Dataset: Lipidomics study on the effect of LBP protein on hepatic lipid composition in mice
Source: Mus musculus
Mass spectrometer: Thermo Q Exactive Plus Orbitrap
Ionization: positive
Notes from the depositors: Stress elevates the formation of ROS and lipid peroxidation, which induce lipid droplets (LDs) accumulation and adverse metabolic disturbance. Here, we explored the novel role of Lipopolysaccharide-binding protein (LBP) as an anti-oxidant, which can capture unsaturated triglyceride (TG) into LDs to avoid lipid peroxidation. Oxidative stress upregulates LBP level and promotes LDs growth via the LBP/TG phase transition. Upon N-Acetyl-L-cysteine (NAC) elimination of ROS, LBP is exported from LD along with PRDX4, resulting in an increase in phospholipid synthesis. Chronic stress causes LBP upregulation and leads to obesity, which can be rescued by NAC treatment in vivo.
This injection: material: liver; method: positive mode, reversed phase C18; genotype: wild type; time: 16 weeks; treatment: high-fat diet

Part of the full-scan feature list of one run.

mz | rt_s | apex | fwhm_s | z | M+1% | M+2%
942.847 | 1013 | 1.6e6 | 11 | - | - | -
1575.433 | 1014 | 1.4e6 | 3 | - | - | -
279.233 | 1014 | 9.3e5 | 11 | - | - | -
922.789 | 1015 | 1.7e6 | 6 | 1 | 79 | -
896.772 | 1015 | 1.3e6 | 9 | - | - | -
1008.899 | 1015 | 9.1e5 | 6 | - | - | -
841.729 | 1016 | 2.6e6 | 6 | 1 | 58 | -
231.953 | 1016 | 2.0e6 | 7 | - | - | -
982.881 | 1016 | 1.9e6 | 9 | 1 | 66 | -
215.694 | 1016 | 1.5e6 | 6 | - | - | -
231.709 | 1016 | 1.4e6 | 9 | - | - | -
968.859 | 1016 | 1.2e6 | 8 | 1 | 61 | -
927.714 | 1016 | 1.1e6 | 7 | - | - | -
231.960 | 1016 | 9.9e5 | 3 | - | - | -
215.945 | 1016 | 8.6e5 | 5 | - | - | -
589.522 | 1016 | 8.6e5 | 6 | - | - | -
215.700 | 1016 | 7.9e5 | 5 | - | - | -
238.206 | 1016 | 5.6e5 | 7 | - | - | -
964.837 | 1016 | 5.4e5 | 8 | - | - | -
999.766 | 1016 | 5.4e5 | 7 | - | - | -
277.217 | 1016 | 4.9e5 | 8 | - | - | -
966.846 | 1016 | 4.7e5 | 7 | - | - | -
232.941 | 1016 | 4.3e5 | 6 | - | - | -
255.233 | 1016 | 4.1e5 | 7 | - | - | -
238.456 | 1016 | 4.0e5 | 7 | - | - | -
311.259 | 1016 | 2.3e5 | 6 | - | - | -
883.719 | 1017 | 1.5e6 | 6 | 1 | 70 | -
1776.529 | 1017 | 1.4e6 | 5 | 1 | 111 | 67
1750.515 | 1017 | 1.2e6 | 6 | 1 | 92 | 64
815.714 | 1017 | 1.2e6 | 6 | 1 | 70 | -
222.198 | 1017 | 1.2e6 | 6 | - | - | -
967.847 | 1017 | 8.4e5 | 9 | - | - | -
338.343 | 1017 | 5.5e5 | 8 | - | - | -
267.196 | 1017 | 3.9e5 | 6 | - | - | -
256.264 | 1017 | 3.6e5 | 7 | - | - | -
365.107 | 1017 | 3.1e5 | 7 | - | - | -
909.734 | 1018 | 1.8e6 | 5 | - | - | -
286.239 | 1018 | 3.1e5 | 6 | - | - | -
229.144 | 1018 | 2.9e5 | 7 | - | - | -
1036.931 | 1020 | 2.3e6 | 8 | 1 | 60 | 23
